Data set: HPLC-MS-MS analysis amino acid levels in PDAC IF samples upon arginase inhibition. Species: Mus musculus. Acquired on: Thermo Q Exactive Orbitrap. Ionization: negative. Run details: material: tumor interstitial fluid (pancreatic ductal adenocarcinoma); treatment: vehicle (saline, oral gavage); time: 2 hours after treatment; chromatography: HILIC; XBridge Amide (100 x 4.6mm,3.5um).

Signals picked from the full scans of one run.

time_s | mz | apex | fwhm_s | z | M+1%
224 | 333.221 | 1.6e5 | 4 | - | -
224 | 461.181 | 1.4e5 | 6 | - | -
226 | 136.041 | 2.6e5 | 16 | - | -
226 | 430.014 | 1.9e5 | 4 | - | -
226 | 157.901 | 1.9e5 | 7 | - | -
226 | 128.053 | 1.3e5 | 19 | - | -
227 | 307.228 | 1.6e5 | 10 | - | -
227 | 211.170 | 1.3e5 | 8 | - | -
227 | 257.213 | 7.8e4 | 22 | - | -
227 | 201.114 | 3.8e4 | 9 | - | -
229 | 221.155 | 5.4e5 | 12 | 1 | 15
229 | 400.003 | 4.1e5 | 12 | - | -
229 | 405.229 | 1.6e5 | 12 | - | -
229 | 253.181 | 5.6e4 | 19 | - | -
229 | 323.223 | 5.3e4 | 16 | - | -
229 | 219.106 | 4.8e4 | 9 | - | -
229 | 114.020 | 4.1e4 | 16 | - | -
230 | 339.145 | 4.0e5 | 12 | 1 | 16
230 | 245.140 | 1.5e5 | 15 | - | -
230 | 177.165 | 1.3e5 | 14 | - | -
230 | 146.025 | 1.1e5 | 16 | - | -
230 | 249.149 | 7.3e4 | 9 | - | -
230 | 283.228 | 5.7e4 | 15 | - | -
233 | 239.997 | 2.9e5 | 11 | - | -
233 | 249.033 | 2.1e5 | 12 | - | -
233 | 185.155 | 1.0e5 | 16 | - | -
233 | 158.912 | 9.0e4 | 28 | - | -
233 | 169.878 | 7.8e4 | 11 | - | -
233 | 209.155 | 6.1e4 | 14 | - | -
233 | 366.211 | 6.1e4 | 6 | - | -
233 | 404.017 | 5.6e4 | 14 | - | -
233 | 115.059 | 4.9e4 | 8 | - | -
235 | 376.997 | 5.3e5 | 21 | 1 | 12
235 | 68.996 | 9.3e4 | 13 | - | -
235 | 455.013 | 8.5e4 | 9 | - | -
235 | 167.878 | 8.3e4 | 12 | - | -
235 | 281.116 | 8.1e4 | 15 | - | -
235 | 305.189 | 6.2e4 | 13 | - | -
235 | 473.364 | 5.5e4 | 11 | - | -
235 | 89.021 | 4.7e4 | 42 | - | -
